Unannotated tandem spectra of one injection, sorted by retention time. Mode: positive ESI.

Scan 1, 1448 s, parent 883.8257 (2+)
    67.054  15
    69.070  24
    71.086  16
    81.070  26
    83.085  31
    95.085  31
    97.101  21
    121.101  13
    135.117  15
    265.252  19
    582.530  18
    583.536  25
    584.540  100
    606.541  23

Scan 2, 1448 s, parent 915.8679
    81.070  58
    95.086  63
    99.062  41
    103.904  44
    316.284  53
    606.543  65
    616.574  100
    709.696  55

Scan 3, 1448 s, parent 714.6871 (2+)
    105.070  52
    122.096  8
    131.085  5
    384.325  12
    385.330  9
    386.341  100
    403.367  17
    414.372  22
    415.377  21

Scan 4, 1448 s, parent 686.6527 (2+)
    105.070  87
    106.073  16
    117.070  12
    122.096  9
    131.085  16
    355.298  7
    384.326  38
    385.329  57
    386.341  93
    387.344  100
    401.352  12
    402.355  16
    403.367  16
    404.370  12

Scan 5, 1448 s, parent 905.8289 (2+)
    67.054  20
    69.070  22
    81.070  26
    83.085  28
    95.086  38
    97.101  23
    107.085  9
    109.101  18
    111.117  9
    121.101  24
    135.117  18
    265.252  12
    342.300  10
    606.544  100

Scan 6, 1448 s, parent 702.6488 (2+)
    105.070  37
    106.073  8
    117.070  20
    122.096  7
    131.085  23
    145.101  9
    355.298  12
    356.302  12
    358.309  13
    384.325  76
    385.329  100
    401.352  33
    402.355  42
    666.602  12

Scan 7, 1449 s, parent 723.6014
    54.007  1
    59.049  4
    59.060  4
    103.932  2
    124.062  1
    162.851  2
    213.094  2
    236.010  2
    301.825  2
    313.260  2
    381.178  2
    598.790  2
    723.599  100

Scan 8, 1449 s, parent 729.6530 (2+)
    105.070  53
    117.070  21
    131.086  30
    145.101  10
    355.297  10
    384.326  100
    385.329  21
    386.342  30
    401.352  44
    402.355  13
    403.367  10
    412.357  53
    429.385  27
    693.620  11

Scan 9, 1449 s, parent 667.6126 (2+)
    100.112  61
    101.115  15
    105.070  96
    117.070  12
    117.138  11
    131.085  20
    381.384  16
    382.387  39
    383.393  36
    384.325  50
    384.401  33
    385.404  24
    386.341  100
    649.651  51

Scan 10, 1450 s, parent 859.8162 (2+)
    67.054  18
    69.070  25
    71.086  29
    81.070  32
    83.085  34
    85.101  24
    95.085  51
    97.101  17
    109.101  28
    195.036  34
    558.518  18
    560.534  100
    580.529  62
    586.549  97

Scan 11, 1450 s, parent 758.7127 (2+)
    58.065  8
    74.096  100
    91.991  7
    105.070  32
    117.070  7
    131.086  9
    145.101  5
    355.299  10
    384.325  55
    386.341  16
    401.352  25
    414.372  69
    429.724  5
    431.398  14

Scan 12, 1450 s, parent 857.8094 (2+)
    67.054  37
    69.070  36
    71.085  52
    81.070  50
    83.085  44
    85.101  27
    95.085  62
    97.101  40
    109.101  33
    121.101  23
    557.517  20
    558.528  100
    580.527  77
    584.542  93

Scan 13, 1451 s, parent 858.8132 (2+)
    67.054  25
    69.070  31
    71.085  44
    81.070  43
    83.085  32
    91.991  29
    95.086  83
    97.101  33
    109.101  50
    239.237  21
    559.530  100
    577.515  50
    580.527  32
    585.544  94

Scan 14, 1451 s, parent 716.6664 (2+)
    105.070  58
    117.070  7
    122.096  10
    131.086  15
    355.298  10
    358.311  15
    375.335  6
    384.326  72
    386.291  6
    386.341  100
    387.345  11
    401.352  25
    403.367  23
    667.611  6

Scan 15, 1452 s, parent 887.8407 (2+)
    69.070  24
    81.070  23
    83.085  32
    95.086  39
    97.101  25
    109.101  14
    135.116  20
    265.252  15
    586.545  15
    587.549  19
    588.556  100
    606.542  40
    614.565  17
    616.583  18

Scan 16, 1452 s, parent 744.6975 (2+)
    59.061  12
    60.056  7
    60.081  17
    105.070  50
    117.070  13
    122.096  10
    131.085  14
    355.299  13
    384.326  73
    386.341  100
    399.336  7
    401.352  41
    403.368  26
    667.610  10

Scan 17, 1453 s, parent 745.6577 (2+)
    60.081  8
    105.070  40
    117.070  14
    131.086  13
    355.299  13
    384.325  100
    385.329  28
    386.341  40
    387.345  38
    401.352  66
    402.355  18
    403.367  9
    404.372  9
    665.597  13

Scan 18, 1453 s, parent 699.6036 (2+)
    81.070  11
    105.070  89
    117.070  19
    122.096  18
    131.085  17
    355.299  10
    382.310  44
    384.325  100
    399.336  28
    400.315  12
    400.358  20
    401.352  40
    417.347  21
    663.580  13

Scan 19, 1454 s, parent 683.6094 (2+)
    100.112  54
    101.115  17
    105.070  32
    117.070  16
    131.085  21
    355.299  14
    365.360  23
    366.364  15
    381.383  39
    382.387  78
    383.390  53
    384.326  100
    401.352  31
    647.635  86

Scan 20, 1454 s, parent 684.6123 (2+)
    100.112  31
    105.070  60
    117.070  23
    131.086  24
    145.101  15
    382.387  39
    383.390  36
    384.326  71
    384.394  19
    385.329  100
    386.343  19
    401.351  20
    402.355  27
    648.636  36

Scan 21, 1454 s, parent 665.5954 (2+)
    100.112  94
    117.139  24
    364.356  25
    366.373  23
    381.384  100
    383.399  97
    647.644  60

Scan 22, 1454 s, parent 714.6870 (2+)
    105.070  50
    117.070  4
    122.096  7
    384.327  12
    385.329  10
    386.341  100
    401.352  6
    403.368  18
    414.373  17
    415.376  17

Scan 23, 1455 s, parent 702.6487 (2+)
    105.070  33
    106.073  6
    117.070  17
    131.085  20
    145.101  9
    355.299  8
    356.302  14
    358.310  14
    368.302  5
    384.326  79
    385.329  100
    401.352  38
    402.355  46
    666.600  13

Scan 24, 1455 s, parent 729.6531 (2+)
    105.070  59
    117.070  27
    131.085  27
    145.101  15
    355.298  16
    383.330  9
    384.325  100
    385.328  27
    386.341  33
    401.352  42
    402.357  10
    412.357  53
    429.384  38
    693.623  9

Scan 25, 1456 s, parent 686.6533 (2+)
    105.070  84
    106.073  18
    117.070  13
    122.096  10
    131.085  15
    356.301  8
    384.326  35
    385.329  50
    386.341  85
    387.344  100
    401.352  12
    402.355  18
    403.368  12
    404.371  13

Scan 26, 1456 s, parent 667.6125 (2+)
    100.112  56
    101.115  12
    105.070  81
    117.070  17
    117.139  15
    131.085  18
    381.382  19
    382.386  28
    383.392  29
    384.326  46
    384.401  34
    385.406  27
    386.341  100
    649.649  42

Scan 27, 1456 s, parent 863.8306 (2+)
    69.070  46
    71.086  54
    81.070  34
    83.085  35
    95.085  44
    97.101  41
    310.377  27
    345.205  28
    562.529  84
    564.545  100
    580.527  42
    590.561  82
    592.572  61
    750.381  29

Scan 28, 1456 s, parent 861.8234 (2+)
    69.070  41
    71.086  52
    81.070  58
    83.085  42
    85.102  54
    95.085  63
    109.101  53
    264.446  37
    469.501  37
    560.524  47
    562.540  100
    580.526  73
    588.555  66
    590.572  52

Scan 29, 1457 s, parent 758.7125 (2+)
    58.065  8
    74.096  100
    105.070  30
    117.070  4
    120.081  5
    122.096  6
    131.086  8
    355.300  11
    384.326  60
    386.340  14
    401.352  28
    412.358  6
    414.373  66
    431.398  15

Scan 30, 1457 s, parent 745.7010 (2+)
    60.081  10
    105.070  39
    117.070  13
    122.096  8
    131.085  13
    355.299  14
    384.326  100
    385.329  34
    386.342  34
    387.344  34
    401.352  56
    402.354  12
    404.370  7
    665.598  21

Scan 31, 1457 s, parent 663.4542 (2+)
    57.070  6
    91.998  6
    100.112  37
    117.139  7
    327.077  6
    364.357  14
    381.383  60
    383.142  15
    439.203  54
    495.265  100
    551.328  40
    607.386  10
    645.632  19

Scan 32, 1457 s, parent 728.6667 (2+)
    105.070  36
    117.070  10
    122.097  5
    131.085  17
    145.101  10
    355.298  13
    384.325  100
    386.342  30
    401.352  52
    412.627  4
    647.634  8
    665.593  10
    679.201  4

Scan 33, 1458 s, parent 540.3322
    51.987  70
    101.060  99
    214.872  100
    272.282  75
    473.507  94
    501.175  100

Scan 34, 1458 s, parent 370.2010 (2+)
    70.065  2
    84.081  8
    86.060  4
    107.049  3
    126.092  2
    131.049  2
    133.065  4
    198.186  4
    199.189  4
    324.324  2
    325.330  8
    328.154  8
    352.190  2
    370.200  100

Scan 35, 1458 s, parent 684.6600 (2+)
    100.112  34
    105.070  61
    117.070  28
    131.085  33
    356.302  14
    382.387  41
    383.391  49
    384.325  76
    384.390  20
    385.329  100
    386.342  25
    401.353  26
    402.356  28
    648.638  42

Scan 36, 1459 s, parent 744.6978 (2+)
    59.060  8
    60.056  8
    60.081  13
    105.070  55
    117.070  12
    122.096  10
    131.086  13
    355.298  14
    382.309  10
    384.326  74
    386.341  100
    401.352  35
    403.368  24
    667.611  12

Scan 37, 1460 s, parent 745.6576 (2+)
    60.081  9
    105.070  36
    117.069  14
    122.096  11
    131.086  17
    355.299  14
    384.325  100
    385.329  29
    386.341  31
    387.344  37
    401.352  61
    402.355  18
    404.371  12
    665.594  15

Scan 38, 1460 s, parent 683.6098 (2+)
    100.112  59
    101.115  20
    105.070  35
    117.069  16
    131.085  20
    355.299  16
    365.360  21
    366.364  16
    381.383  41
    382.386  88
    383.390  55
    384.325  100
    401.351  30
    647.635  89

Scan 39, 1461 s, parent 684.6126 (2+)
    100.112  32
    105.070  56
    117.070  27
    131.086  31
    356.302  16
    382.387  45
    383.389  45
    384.325  90
    384.391  17
    385.329  100
    386.340  23
    401.353  26
    402.357  29
    648.639  56

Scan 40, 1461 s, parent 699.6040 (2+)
    105.070  73
    117.070  19
    122.096  17
    131.086  23
    145.101  11
    355.298  15
    382.309  30
    384.326  100
    399.337  21
    400.316  12
    400.362  23
    401.352  38
    417.345  15
    663.578  12

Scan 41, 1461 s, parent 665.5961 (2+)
    83.085  5
    100.112  100
    117.139  19
    364.357  23
    366.372  25
    381.383  95
    383.399  99
    647.644  65

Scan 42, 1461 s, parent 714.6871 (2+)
    58.065  5
    105.070  64
    106.073  4
    122.096  7
    131.086  5
    384.325  9
    385.328  13
    386.341  100
    401.352  6
    403.368  21
    414.373  17
    415.376  20

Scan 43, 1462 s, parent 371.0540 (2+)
    57.070  4
    71.085  6
    101.060  10
    111.044  13
    116.968  48
    129.054  18
    147.065  9
    195.036  100
    268.950  9
    310.996  6

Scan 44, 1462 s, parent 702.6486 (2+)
    105.070  39
    106.073  7
    117.070  21
    131.085  23
    132.089  6
    145.101  8
    355.299  12
    356.303  14
    358.310  16
    384.326  77
    385.329  100
    401.352  34
    402.355  45
    666.601  13

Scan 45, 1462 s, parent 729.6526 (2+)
    105.070  68
    117.070  26
    131.085  34
    145.101  14
    355.299  14
    383.329  12
    384.326  100
    385.329  35
    386.341  50
    401.353  48
    402.354  16
    403.367  11
    412.357  85
    429.385  33

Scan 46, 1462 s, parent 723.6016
    59.049  3
    59.061  2
    114.113  2
    236.283  2
    311.905  2
    332.200  2
    353.027  2
    448.972  2
    599.937  2
    697.576  2
    723.599  100

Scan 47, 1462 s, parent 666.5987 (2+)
    83.085  5
    100.112  100
    101.115  17
    117.138  20
    364.356  13
    365.360  17
    366.372  11
    367.376  15
    381.384  49
    382.387  69
    383.399  50
    384.402  65
    648.647  71

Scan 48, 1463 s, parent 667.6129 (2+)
    100.112  54
    101.115  15
    105.070  85
    117.070  17
    131.086  17
    366.366  11
    381.385  14
    382.386  26
    383.392  35
    384.326  52
    384.401  34
    385.404  24
    386.341  100
    649.652  44

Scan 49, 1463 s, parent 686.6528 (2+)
    105.070  84
    106.073  17
    117.070  14
    122.096  10
    131.085  16
    356.303  6
    384.325  32
    385.329  51
    386.341  89
    387.344  100
    401.351  8
    402.355  16
    403.368  14
    404.370  11

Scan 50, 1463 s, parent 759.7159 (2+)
    58.065  8
    59.061  100
    74.096  72
    75.100  8
    97.076  7
    105.070  21
    384.326  28
    385.331  29
    386.338  11
    402.354  13
    414.374  24
    415.374  29
    431.396  7
    432.403  7

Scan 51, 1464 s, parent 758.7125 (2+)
    58.065  10
    74.096  100
    105.070  40
    117.070  10
    122.097  6
    131.085  11
    145.101  7
    355.300  5
    384.325  67
    386.341  19
    401.352  29
    414.373  60
    431.401  17
    665.600  6

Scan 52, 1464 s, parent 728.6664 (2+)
    105.070  42
    117.070  12
    131.085  16
    145.101  8
    355.298  13
    367.298  6
    381.385  5
    382.386  9
    384.326  100
    386.342  33
    401.351  37
    403.365  5
    647.642  5
    665.598  11

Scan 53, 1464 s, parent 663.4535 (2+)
    57.070  7
    100.112  30
    117.139  6
    364.357  14
    381.383  59
    383.138  16
    439.203  46
    495.266  100
    551.328  36
    607.389  14
    645.627  19

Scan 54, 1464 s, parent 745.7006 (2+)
    60.081  8
    105.070  48
    117.070  13
    131.085  19
    355.299  10
    384.325  100
    385.329  33
    386.341  34
    387.345  38
    401.352  65
    402.354  16
    403.366  14
    404.373  7
    665.595  17

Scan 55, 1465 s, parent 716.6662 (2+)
    105.070  49
    117.070  10
    122.096  11
    131.085  8
    145.101  7
    355.299  8
    358.311  19
    370.355  7
    384.326  63
    386.341  100
    387.344  11
    388.351  6
    401.352  36
    403.368  25

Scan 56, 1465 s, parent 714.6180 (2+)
    95.085  10
    105.070  58
    109.101  8
    122.096  7
    135.117  10
    147.117  12
    161.132  10
    369.351  37
    384.326  14
    385.331  10
    386.341  100
    403.368  19
    414.372  18
    415.376  21

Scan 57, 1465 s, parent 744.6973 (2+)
    59.060  9
    60.056  6
    60.081  14
    105.070  50
    117.070  9
    122.096  8
    131.085  16
    355.297  13
    382.309  5
    384.326  81
    386.341  100
    401.353  33
    403.367  23
    667.612  10

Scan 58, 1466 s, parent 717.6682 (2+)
    105.070  97
    117.070  16
    122.096  18
    131.085  23
    372.326  27
    382.309  18
    384.326  100
    385.329  27
    386.342  27
    387.344  38
    399.335  23
    400.322  18
    401.352  43
    417.346  34

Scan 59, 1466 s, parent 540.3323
    61.810  64
    73.828  73
    74.101  61
    77.246  64
    79.733  71
    80.191  88
    91.993  100
    101.060  99
    183.770  75

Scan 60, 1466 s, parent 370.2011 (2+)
    81.070  4
    84.081  9
    95.085  4
    109.101  4
    135.117  4
    147.116  6
    148.120  4
    161.132  6
    198.185  3
    199.188  3
    325.329  8
    328.154  10
    352.189  3
    370.201  100

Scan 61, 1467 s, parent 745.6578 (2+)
    60.081  9
    105.070  38
    117.070  11
    131.086  19
    145.101  7
    355.300  9
    384.325  100
    385.329  29
    386.342  34
    387.345  36
    401.352  56
    402.355  9
    404.369  7
    665.594  12

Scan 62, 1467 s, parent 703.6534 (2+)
    105.070  38
    106.073  12
    117.070  15
    131.085  20
    356.302  15
    358.310  16
    359.313  17
    384.325  43
    385.329  100
    386.332  64
    401.353  21
    402.355  43
    403.359  27
    667.606  16

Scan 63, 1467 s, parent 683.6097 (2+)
    100.112  57
    101.115  15
    105.070  31
    117.070  16
    131.085  21
    355.300  15
    365.360  19
    366.365  14
    381.383  36
    382.386  85
    383.390  55
    384.325  100
    401.352  28
    647.634  83

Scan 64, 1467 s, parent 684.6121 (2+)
    100.112  27
    105.070  52
    117.070  25
    131.086  34
    356.302  16
    382.387  35
    383.390  37
    384.325  89
    384.389  20
    385.329  100
    386.341  21
    401.355  21
    402.354  31
    648.637  46

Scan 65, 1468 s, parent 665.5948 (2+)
    83.085  5
    100.112  100
    117.138  23
    364.357  24
    366.373  21
    381.383  100
    383.399  97
    384.327  5
    647.644  68

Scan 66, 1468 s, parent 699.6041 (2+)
    105.001  10
    105.070  84
    117.070  19
    122.097  22
    131.085  30
    355.298  17
    382.309  33
    384.325  100
    399.338  26
    400.311  10
    400.361  29
    401.351  39
    417.345  12
    663.578  11

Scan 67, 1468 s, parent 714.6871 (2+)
    95.085  6
    105.070  57
    109.101  7
    122.096  8
    147.116  10
    149.133  6
    161.132  7
    369.350  24
    384.325  9
    385.331  11
    386.341  100
    403.367  17
    414.372  18
    415.375  22

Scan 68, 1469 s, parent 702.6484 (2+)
    105.070  38
    106.073  6
    117.070  18
    122.096  6
    131.085  23
    145.101  8
    355.298  12
    356.302  12
    358.310  17
    384.325  77
    385.329  100
    401.352  35
    402.355  45
    666.599  12

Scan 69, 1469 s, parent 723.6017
    55.968  2
    59.049  3
    59.061  4
    75.897  2
    91.991  2
    100.062  2
    123.932  2
    245.821  2
    723.600  100

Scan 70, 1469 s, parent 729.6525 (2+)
    105.070  55
    117.070  23
    122.096  9
    131.086  36
    145.101  11
    355.298  15
    383.331  10
    384.326  100
    385.329  28
    386.341  45
    401.352  42
    402.355  11
    412.356  68
    429.384  29

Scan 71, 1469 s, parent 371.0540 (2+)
    71.085  4
    101.060  11
    111.044  10
    116.968  44
    129.054  17
    147.065  8
    195.036  100
    268.949  7
    310.997  7
    329.006  4

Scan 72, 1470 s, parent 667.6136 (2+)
    100.112  53
    101.115  13
    105.070  91
    117.070  12
    131.085  17
    355.300  12
    381.383  19
    382.387  37
    383.392  34
    384.327  42
    384.402  32
    385.405  23
    386.341  100
    649.651  45

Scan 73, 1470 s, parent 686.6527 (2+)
    105.070  86
    106.073  18
    117.070  12
    122.096  9
    131.085  16
    356.303  7
    384.325  34
    385.329  50
    386.341  89
    387.344  100
    401.353  10
    402.354  16
    403.366  10
    404.371  13

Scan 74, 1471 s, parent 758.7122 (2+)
    58.065  6
    74.096  100
    105.070  33
    117.070  8
    122.096  6
    131.086  11
    145.101  5
    355.298  7
    367.296  5
    384.326  59
    386.340  12
    401.351  34
    414.373  60
    431.398  15

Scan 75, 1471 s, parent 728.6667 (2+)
    105.070  34
    117.070  13
    131.085  17
    145.101  7
    201.164  5
    355.299  14
    367.296  5
    382.388  6
    384.325  100
    386.341  23
    401.352  48
    600.558  5
    647.630  6
    665.598  8

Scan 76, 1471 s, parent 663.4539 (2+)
    57.070  5
    100.112  35
    117.138  8
    364.358  13
    381.384  72
    383.141  20
    439.203  51
    495.266  100
    551.327  39
    607.389  12
    645.628  23

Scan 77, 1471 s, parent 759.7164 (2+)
    58.065  8
    59.061  100
    74.096  65
    97.076  10
    105.070  27
    131.086  7
    384.327  26
    385.330  24
    386.342  8
    401.352  12
    402.358  8
    414.373  21
    415.375  26
    432.403  8

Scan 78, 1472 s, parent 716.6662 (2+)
    105.070  60
    117.070  8
    122.096  7
    131.085  14
    355.299  7
    358.310  20
    372.326  11
    384.325  70
    386.341  100
    387.343  11
    388.347  8
    401.353  31
    403.369  22
    667.611  6

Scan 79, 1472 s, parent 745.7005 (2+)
    60.081  8
    105.070  48
    117.070  14
    131.085  14
    355.298  14
    384.326  100
    385.329  31
    386.341  39
    387.345  43
    401.353  64
    402.358  17
    403.366  9
    404.370  9
    665.594  14

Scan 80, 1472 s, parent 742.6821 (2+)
    57.710  8
    58.065  84
    74.096  23
    88.789  8
    105.070  42
    116.402  8
    133.636  9
    384.325  57
    386.341  100
    401.353  29
    403.368  23
    414.374  21
    563.977  9
    583.793  8

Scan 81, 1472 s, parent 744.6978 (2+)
    59.060  9
    60.056  8
    60.081  16
    105.070  56
    117.070  8
    122.096  10
    131.086  14
    355.299  10
    382.311  9
    384.326  87
    386.341  100
    401.353  39
    403.368  27
    667.613  8

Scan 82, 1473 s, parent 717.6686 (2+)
    105.070  100
    117.070  15
    122.097  16
    131.085  22
    355.301  17
    372.325  30
    382.312  19
    384.326  95
    385.329  28
    386.341  24
    387.345  46
    399.335  21
    401.353  41
    417.347  32

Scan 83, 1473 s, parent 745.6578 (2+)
    60.081  12
    105.070  42
    117.070  9
    131.085  18
    355.300  16
    356.301  10
    384.325  100
    385.329  32
    386.341  36
    387.344  40
    401.353  58
    402.355  13
    404.370  14
    665.600  17

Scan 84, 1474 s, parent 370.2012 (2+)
    70.065  2
    84.081  10
    86.060  2
    107.049  3
    110.061  2
    128.611  2
    133.065  3
    145.065  2
    198.185  2
    199.189  4
    325.330  9
    328.154  10
    352.190  3
    370.201  100

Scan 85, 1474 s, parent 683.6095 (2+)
    100.112  63
    101.115  18
    105.070  40
    117.070  19
    131.085  24
    355.299  15
    365.360  21
    366.362  13
    381.383  38
    382.387  86
    383.390  58
    384.326  100
    401.352  31
    647.635  89

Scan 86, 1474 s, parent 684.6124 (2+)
    100.112  26
    105.070  49
    117.070  19
    131.085  32
    145.101  14
    382.387  31
    383.390  43
    384.326  80
    384.388  20
    385.329  100
    386.342  23
    401.353  26
    402.356  36
    648.638  48

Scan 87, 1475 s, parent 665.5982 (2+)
    83.086  6
    100.112  99
    117.139  20
    364.357  25
    366.372  21
    381.384  96
    383.399  100
    647.644  65

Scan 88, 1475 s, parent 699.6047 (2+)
    105.070  82
    117.070  18
    122.096  19
    131.086  23
    143.086  7
    355.298  17
    382.309  36
    384.326  100
    399.337  20
    400.317  11
    400.363  20
    401.351  35
    417.346  14
    663.576  11

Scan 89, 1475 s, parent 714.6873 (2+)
    105.070  62
    106.073  5
    122.096  6
    384.326  13
    385.328  10
    386.341  100
    387.345  5
    403.368  12
    414.373  18
    415.377  17

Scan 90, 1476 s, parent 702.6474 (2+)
    105.070  37
    117.070  19
    131.086  23
    132.089  6
    145.101  9
    355.299  13
    356.302  15
    358.310  16
    368.302  7
    384.326  76
    385.329  100
    401.352  33
    402.356  42
    666.602  13

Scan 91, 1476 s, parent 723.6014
    59.049  3
    59.061  5
    88.935  2
    88.962  2
    121.028  3
    380.982  3
    467.836  2
    556.854  3
    723.600  100

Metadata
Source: Homo sapiens
Acquired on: Thermo Q Exactive Orbitrap
Sample: method: reversed phase C30, positive mode; time: 24 hours; strain: A549; material: lung cancer cells; genotype: wild type; sample source: A549 cell line
Project: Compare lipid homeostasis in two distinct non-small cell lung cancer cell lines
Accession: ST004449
